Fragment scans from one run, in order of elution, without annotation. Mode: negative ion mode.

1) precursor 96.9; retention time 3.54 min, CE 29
strong (>30%): 96.8
weak (<5%): 52.7

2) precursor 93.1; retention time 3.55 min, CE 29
strong (>30%): 92.7
weak (<5%): 72.7 60.0 61.9

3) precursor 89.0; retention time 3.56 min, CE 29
strong (>30%): 88.8
weak (<5%): 70.8 58.9

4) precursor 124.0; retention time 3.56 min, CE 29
strong (>30%): 61.7 79.7 123.9 104.9
medium (5-30%): 78.8 103.8 91.8 90.7 59.9 105.8
weak (<5%): 92.9 107.8

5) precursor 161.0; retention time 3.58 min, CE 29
strong (>30%): 116.7 130.9 132.7 112.8 100.9
medium (5-30%): 88.7 72.7 161.0 96.8 143.0 84.8 82.8 58.8 102.8 86.7 70.9 114.8 98.8
weak (<5%): 131.8 128.8 141.9

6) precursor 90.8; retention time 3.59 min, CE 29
strong (>30%): 90.9
weak (<5%): 75.9 72.9

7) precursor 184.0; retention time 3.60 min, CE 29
strong (>30%): 166.1 164.9 88.8 138.9 145.1 146.2 147.0
medium (5-30%): 120.9 141.0 124.0 154.9 132.0 140.0 119.8 90.8 91.7 115.9 89.9 68.8 154.1 152.5 167.1 144.0 102.8 170.8 132.9 147.9 114.8

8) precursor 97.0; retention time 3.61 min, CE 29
strong (>30%): 96.7
weak (<5%): 52.7

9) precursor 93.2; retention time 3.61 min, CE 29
strong (>30%): 92.9
weak (<5%): 73.9

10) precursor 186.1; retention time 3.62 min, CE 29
strong (>30%): 166.9 167.9 123.9 147.9 125.0 147.0 165.8 141.0 91.8
medium (5-30%): 92.8 90.7 123.0 146.1 168.9 121.9 155.0 115.8 134.7 148.9 116.8 153.9 135.9 90.0 145.1 88.7 109.9 121.1 186.2

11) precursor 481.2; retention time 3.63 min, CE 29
strong (>30%): 307.1 449.2
medium (5-30%): 308.1 450.2 173.1
weak (<5%): 274.9

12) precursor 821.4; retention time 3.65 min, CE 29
strong (>30%): 698.3
medium (5-30%): 789.3 517.3 803.3 790.3
weak (<5%): 666.3 686.4

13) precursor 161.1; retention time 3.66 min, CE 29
strong (>30%): 131.0 116.8 112.8 133.0 88.9 100.8
medium (5-30%): 142.9 72.7 161.0 96.8 114.8 58.8 82.9 132.3 84.9 98.7 70.6 130.4 102.8 86.8 128.9
weak (<5%): 99.9 80.8 125.0 134.0 115.7 97.8

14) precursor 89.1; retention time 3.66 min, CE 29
strong (>30%): 88.7
weak (<5%): 70.7 58.8

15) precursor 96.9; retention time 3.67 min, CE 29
strong (>30%): 96.7
weak (<5%): 52.7

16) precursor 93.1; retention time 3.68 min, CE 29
strong (>30%): 92.8
weak (<5%): 61.9

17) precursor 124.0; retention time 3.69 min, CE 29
strong (>30%): 61.8 79.7 123.7
medium (5-30%): 104.8 103.6 90.8 59.8 78.7 61.1 105.9 91.8
weak (<5%): 92.8 80.7

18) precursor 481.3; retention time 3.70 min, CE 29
strong (>30%): 449.3
medium (5-30%): 450.2 173.1 307.1

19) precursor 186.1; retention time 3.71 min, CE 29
strong (>30%): 167.0 146.9 124.0 148.0 166.0 168.0 125.0
medium (5-30%): 141.0 91.8 92.7 146.1 90.7 116.9 115.8 89.9 122.9 121.7 186.0 149.1 142.0 154.9 110.4 139.9 135.8 111.4 169.0 120.8 134.9

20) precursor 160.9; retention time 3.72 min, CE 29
strong (>30%): 116.7 130.8 132.8 112.9 100.9 96.8 72.8
medium (5-30%): 88.8 160.9 143.0 82.8 114.8 84.9 58.8 142.3 124.9 70.8 98.8 74.7 128.8 102.9 129.8
weak (<5%): 115.9 86.3 87.0 88.1 100.0 80.9

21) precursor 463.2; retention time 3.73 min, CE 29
strong (>30%): 445.1 209.0
weak (<5%): 253.1

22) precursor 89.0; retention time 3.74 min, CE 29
strong (>30%): 88.8
weak (<5%): 70.8 58.9

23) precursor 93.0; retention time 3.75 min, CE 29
strong (>30%): 92.8
weak (<5%): 60.9 61.9

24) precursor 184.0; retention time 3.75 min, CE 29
strong (>30%): 166.0 88.7 165.0 139.9 139.0 121.0 145.8 164.3 147.0 90.8
medium (5-30%): 145.0 89.8 91.6 132.8 131.9 155.0 122.1 170.8 166.9 92.9 122.8 114.7 152.9 141.1 123.9 147.8 110.7 133.8

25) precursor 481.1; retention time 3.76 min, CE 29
strong (>30%): 449.2
medium (5-30%): 172.9 450.2 307.2
weak (<5%): 275.1

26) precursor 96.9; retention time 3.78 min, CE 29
strong (>30%): 96.7
weak (<5%): 52.6

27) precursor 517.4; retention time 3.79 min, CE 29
strong (>30%): 351.1
medium (5-30%): 352.0 337.2 215.0
weak (<5%): 173.0 190.9 308.1

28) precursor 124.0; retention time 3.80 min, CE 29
strong (>30%): 61.7 79.6 123.8
medium (5-30%): 104.7 104.0 90.8 91.8 106.0 92.9 59.8
weak (<5%): 97.0 76.6 58.8

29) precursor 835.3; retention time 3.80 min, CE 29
strong (>30%): 803.3
medium (5-30%): 771.3 804.3
weak (<5%): 712.4 772.5

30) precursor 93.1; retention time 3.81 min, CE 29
strong (>30%): 92.7
medium (5-30%): 92.0

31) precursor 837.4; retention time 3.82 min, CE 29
strong (>30%): 803.5 804.3
medium (5-30%): 771.5 805.4 772.5
weak (<5%): 773.6 712.4

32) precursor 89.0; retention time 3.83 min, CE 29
strong (>30%): 88.7
weak (<5%): 59.0 60.9

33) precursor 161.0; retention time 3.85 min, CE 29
strong (>30%): 130.8 116.8 132.9 112.8 100.8
medium (5-30%): 72.8 160.9 88.9 96.8 143.0 82.8 114.7 116.2 58.7 84.9 142.1 98.9 125.0 86.8
weak (<5%): 131.9 100.2 74.7 102.9 88.3 70.9 80.8

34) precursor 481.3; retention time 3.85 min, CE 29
strong (>30%): 449.2 172.9 307.1 275.0
medium (5-30%): 450.1 231.0 178.0 176.9 308.0
weak (<5%): 173.9 276.1

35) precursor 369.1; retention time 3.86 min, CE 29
strong (>30%): 178.9
medium (5-30%): 160.8 142.9 118.9 112.8
weak (<5%): 148.9 130.8

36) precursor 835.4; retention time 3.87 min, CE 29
strong (>30%): 803.4 804.3 771.4
medium (5-30%): 772.4 712.3
weak (<5%): 727.3 728.4

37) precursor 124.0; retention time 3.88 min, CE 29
strong (>30%): 61.7 79.6 123.8
medium (5-30%): 104.9 91.9 103.7
weak (<5%): 90.8 59.8 92.9 106.0

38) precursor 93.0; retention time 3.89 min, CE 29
strong (>30%): 92.8
weak (<5%): 73.9

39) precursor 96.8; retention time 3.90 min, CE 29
strong (>30%): 96.6
weak (<5%): 52.7

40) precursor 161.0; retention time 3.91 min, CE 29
strong (>30%): 130.7 116.8 132.9 112.8 88.8
medium (5-30%): 100.8 72.8 142.9 96.8 160.9 84.8 58.7 82.8 114.7 125.0 115.9 86.8 98.9 70.8 142.1 128.9 102.8
weak (<5%): 131.5 143.8

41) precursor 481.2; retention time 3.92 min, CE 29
strong (>30%): 449.2
medium (5-30%): 172.9 307.1 275.0 450.3
weak (<5%): 231.1 176.9

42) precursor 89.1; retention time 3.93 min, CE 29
strong (>30%): 88.8
weak (<5%): 58.7

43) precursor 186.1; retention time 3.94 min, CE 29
strong (>30%): 166.9 168.0 165.7 146.9 148.0 123.8 124.8
medium (5-30%): 140.9 91.8 121.8 90.7 92.9 145.8 115.9 154.9 117.0 122.9 148.9 134.9 89.8 154.1 111.8 88.8
weak (<5%): 109.6 135.9 169.0 134.0 103.9

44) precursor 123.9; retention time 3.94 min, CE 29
strong (>30%): 61.7 123.9 79.6
medium (5-30%): 104.9 79.0 92.9 90.8
weak (<5%): 91.9 103.9 59.7 106.9 106.0

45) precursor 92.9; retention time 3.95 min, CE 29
strong (>30%): 92.7
weak (<5%): 72.9 73.9 71.9 61.9

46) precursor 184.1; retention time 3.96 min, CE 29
strong (>30%): 166.0 164.8 88.8 139.0 145.9
medium (5-30%): 139.9 141.0 147.0 120.8 132.9 154.8 92.0 131.9 145.0 154.1 134.0 170.9 89.7 90.8 153.2 114.9 123.0 156.1 123.9 167.1 115.9 92.7 122.0

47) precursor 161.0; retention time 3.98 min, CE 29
strong (>30%): 130.9 132.8 116.7 112.9 100.9 88.8 142.8 96.8
medium (5-30%): 72.9 160.9 114.9 98.9 116.0 82.8 58.7 102.7 84.8 70.9 128.9 86.8 124.8
weak (<5%): 80.9 129.9 117.9 146.7 74.8 140.9 99.7

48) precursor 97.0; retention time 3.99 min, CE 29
strong (>30%): 96.8
weak (<5%): 52.6

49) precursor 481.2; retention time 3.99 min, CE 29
strong (>30%): 449.2
medium (5-30%): 450.3
weak (<5%): 173.0

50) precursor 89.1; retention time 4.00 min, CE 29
strong (>30%): 88.7
medium (5-30%): 87.9

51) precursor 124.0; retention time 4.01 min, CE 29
strong (>30%): 61.7 79.5 123.7
medium (5-30%): 104.9 103.8
weak (<5%): 105.8 91.9 59.6 91.1 107.7 96.9

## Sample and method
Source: Nicotiana tabacum
This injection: material: leaf; method: LC-MS negative ion mode, Thermo LTQ; strain: White Burley
Study: M-CMV infected Nicotiana tabacum
